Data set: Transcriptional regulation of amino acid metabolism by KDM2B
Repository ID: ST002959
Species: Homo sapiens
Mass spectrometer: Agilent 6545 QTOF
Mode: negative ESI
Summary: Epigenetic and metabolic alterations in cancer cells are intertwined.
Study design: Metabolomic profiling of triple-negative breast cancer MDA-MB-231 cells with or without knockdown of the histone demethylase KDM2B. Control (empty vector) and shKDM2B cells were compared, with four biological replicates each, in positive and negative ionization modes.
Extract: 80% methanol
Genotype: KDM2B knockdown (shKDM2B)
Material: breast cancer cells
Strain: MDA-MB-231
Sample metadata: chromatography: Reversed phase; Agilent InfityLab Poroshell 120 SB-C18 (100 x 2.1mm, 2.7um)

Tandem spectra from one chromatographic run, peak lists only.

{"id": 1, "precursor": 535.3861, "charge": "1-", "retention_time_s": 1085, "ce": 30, "peaks": [[94.979,222],[122.975,38],[196.872,30],[297.293,49],[489.380,1000],[490.387,220]]}

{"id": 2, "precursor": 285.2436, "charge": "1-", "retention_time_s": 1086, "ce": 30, "peaks": [[70.890,36],[157.008,17],[167.931,15],[180.990,20],[216.987,44],[239.238,308],[240.241,43],[244.982,86],[264.988,83],[285.245,1000]]}

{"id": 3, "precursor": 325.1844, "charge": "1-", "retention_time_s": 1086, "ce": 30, "peaks": [[183.010,9],[325.183,1000]]}

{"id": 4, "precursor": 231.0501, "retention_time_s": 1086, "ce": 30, "peaks": [[58.893,12],[86.008,70],[87.005,45],[90.003,13],[99.924,39],[100.025,38],[101.021,26],[102.004,16],[115.919,29],[116.927,20],[131.012,15],[144.923,14],[147.007,16],[182.986,24],[186.823,14],[187.871,21],[190.992,21],[210.999,41],[214.035,15],[218.925,17],[231.051,1000]]}

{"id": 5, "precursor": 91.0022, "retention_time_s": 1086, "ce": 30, "peaks": [[54.481,280],[60.460,272],[61.609,304],[62.255,278],[66.509,403],[70.744,1000],[79.389,278],[85.035,321],[88.960,337]]}

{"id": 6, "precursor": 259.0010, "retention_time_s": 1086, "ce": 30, "peaks": [[102.947,102],[128.023,172],[129.020,1000],[130.017,709],[131.012,64],[146.937,226],[154.991,191],[174.997,369],[192.990,43],[195.004,69],[215.042,44],[216.039,251],[217.036,120],[218.987,41],[230.988,34],[239.013,37],[241.038,60],[242.035,121]]}

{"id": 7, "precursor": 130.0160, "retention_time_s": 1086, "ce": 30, "peaks": [[61.903,870],[72.948,1000],[101.003,917]]}

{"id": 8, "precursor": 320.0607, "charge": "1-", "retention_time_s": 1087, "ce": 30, "peaks": [[100.935,106],[130.015,200],[131.012,358],[173.027,103],[174.024,807],[175.019,1000],[188.039,440],[189.037,485],[194.986,160],[214.991,120],[216.987,159],[234.999,138],[236.993,155],[238.992,150],[244.029,108],[276.055,196],[277.050,131],[278.984,155],[288.034,311],[289.033,117],[301.052,211],[302.050,796],[303.049,267]]}

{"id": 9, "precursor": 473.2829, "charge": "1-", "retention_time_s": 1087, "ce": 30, "peaks": [[68.949,8],[231.052,8],[286.772,9],[328.981,31],[473.286,1000]]}

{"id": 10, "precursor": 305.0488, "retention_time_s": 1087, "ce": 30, "peaks": [[75.019,41],[81.977,43],[130.017,215],[131.012,184],[144.031,95],[145.028,230],[154.992,86],[159.045,85],[173.027,386],[174.024,1000],[175.019,458],[181.008,102],[192.990,52],[201.013,54],[216.990,49],[218.031,68],[219.027,45],[220.983,66],[224.167,46],[234.184,118],[236.789,41],[243.031,104],[244.029,105],[244.983,153],[261.040,149],[262.039,158],[264.991,180],[286.041,118],[287.039,552],[288.033,451]]}

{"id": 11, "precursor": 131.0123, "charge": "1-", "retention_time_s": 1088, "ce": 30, "peaks": [[54.478,758],[55.617,1000],[63.213,794],[75.555,776],[78.704,755],[83.808,798],[94.130,788],[111.638,802]]}

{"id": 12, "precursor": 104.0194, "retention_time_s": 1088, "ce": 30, "peaks": [[52.028,306],[65.090,344],[67.352,304],[70.944,1000]]}

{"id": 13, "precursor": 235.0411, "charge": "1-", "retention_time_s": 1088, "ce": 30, "peaks": [[89.003,375],[102.004,167],[103.000,1000],[104.020,34],[127.017,31],[128.995,51],[131.012,128],[144.031,36],[145.028,134],[147.007,32],[151.000,74],[158.011,44],[159.007,54],[170.986,80],[174.022,53],[175.019,38],[188.039,97],[189.036,261],[194.986,92],[205.030,44],[214.994,182],[217.033,177],[218.031,221],[229.276,30],[235.043,112]]}

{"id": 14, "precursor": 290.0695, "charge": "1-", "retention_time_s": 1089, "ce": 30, "peaks": [[129.020,56],[130.017,470],[131.012,582],[143.035,99],[144.031,836],[145.028,1000],[158.049,102],[159.044,152],[166.992,32],[186.997,269],[204.988,75],[207.004,80],[210.982,33],[228.990,79],[244.029,129],[245.067,78],[246.062,201],[247.058,119],[248.996,92],[250.991,41],[257.046,38],[259.039,36],[270.980,54],[273.056,40],[290.071,40]]}

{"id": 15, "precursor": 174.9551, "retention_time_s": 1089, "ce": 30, "peaks": [[118.965,108],[130.017,45],[146.961,1000],[154.991,77],[160.976,112],[174.956,109]]}

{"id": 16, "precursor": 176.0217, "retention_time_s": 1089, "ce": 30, "peaks": [[62.987,47],[87.005,58],[92.995,359],[113.001,352],[118.965,190],[130.016,212],[131.012,199],[144.031,71],[146.103,36],[146.959,1000],[147.963,57],[148.955,39],[154.992,86],[160.976,78],[176.021,200]]}

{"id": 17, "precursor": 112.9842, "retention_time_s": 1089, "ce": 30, "peaks": [[68.994,1000],[69.963,135],[96.007,31],[112.985,37]]}

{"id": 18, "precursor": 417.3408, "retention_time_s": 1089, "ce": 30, "peaks": [[149.025,1000],[248.996,177],[345.250,293],[356.979,210]]}

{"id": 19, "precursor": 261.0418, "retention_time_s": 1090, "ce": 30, "peaks": [[129.020,261],[130.017,1000],[131.012,606],[217.036,170],[218.031,245],[219.026,35],[243.030,91],[244.029,90],[261.043,91]]}

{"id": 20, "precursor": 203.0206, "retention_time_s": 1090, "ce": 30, "peaks": [[129.020,78],[130.017,203],[157.015,370],[158.011,1000]]}

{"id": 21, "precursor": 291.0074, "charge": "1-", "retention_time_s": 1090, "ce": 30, "peaks": [[57.913,30],[71.954,31],[104.930,34],[130.015,281],[131.012,733],[144.032,344],[145.029,1000],[159.045,129],[166.992,68],[170.069,34],[186.997,398],[204.988,75],[207.005,191],[211.002,39],[218.031,58],[230.985,38],[245.027,63],[246.063,138],[247.059,177],[250.994,65],[258.045,45],[259.039,38],[270.980,79],[272.062,33]]}

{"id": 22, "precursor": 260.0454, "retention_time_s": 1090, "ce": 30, "peaks": [[128.023,50],[129.020,591],[130.017,1000],[131.012,279],[154.992,35],[216.038,92],[217.033,304],[218.031,97],[242.035,73],[243.031,143],[260.046,68]]}

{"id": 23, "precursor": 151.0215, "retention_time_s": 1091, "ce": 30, "peaks": [[105.016,1000],[130.017,242],[131.012,988]]}

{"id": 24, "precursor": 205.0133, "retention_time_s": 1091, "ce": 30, "peaks": [[130.017,99],[131.012,251],[158.011,362],[159.008,1000]]}

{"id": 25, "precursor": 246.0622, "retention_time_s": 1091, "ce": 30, "peaks": [[55.966,25],[86.009,39],[87.005,76],[100.025,37],[101.021,72],[102.004,54],[103.000,37],[115.019,58],[130.991,53],[172.032,32],[173.027,159],[176.997,66],[178.993,40],[180.988,144],[200.025,29],[201.022,172],[204.988,115],[206.985,47],[217.033,73],[218.032,134],[219.030,45],[224.997,64],[226.992,70],[246.063,1000]]}

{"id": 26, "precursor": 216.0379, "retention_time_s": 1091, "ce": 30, "peaks": [[50.014,21],[60.062,22],[85.013,36],[86.009,127],[87.004,40],[127.115,24],[130.017,38],[133.009,39],[143.035,129],[152.996,56],[170.033,34],[171.030,410],[176.997,36],[194.986,25],[197.003,43],[198.027,30],[199.022,83],[216.038,1000]]}

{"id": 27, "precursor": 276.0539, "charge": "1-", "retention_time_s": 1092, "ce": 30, "peaks": [[129.020,70],[130.017,662],[131.012,1000],[144.031,320],[145.028,500],[192.990,62],[231.051,76],[232.047,255],[233.043,167],[234.185,34],[244.028,49],[258.045,90],[259.039,44],[276.055,94]]}

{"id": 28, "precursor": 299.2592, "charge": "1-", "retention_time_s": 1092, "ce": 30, "peaks": [[59.013,1000],[278.984,30],[299.261,271]]}

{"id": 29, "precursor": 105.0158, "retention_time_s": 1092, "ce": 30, "peaks": [[52.843,264],[66.589,311],[70.627,1000],[71.102,280],[93.536,297],[95.787,290]]}

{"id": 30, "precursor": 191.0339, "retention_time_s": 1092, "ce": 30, "peaks": [[58.993,265],[87.924,54],[102.947,1000],[103.919,48],[105.016,30],[111.007,44],[130.016,77],[146.937,288],[160.840,34],[170.986,78]]}
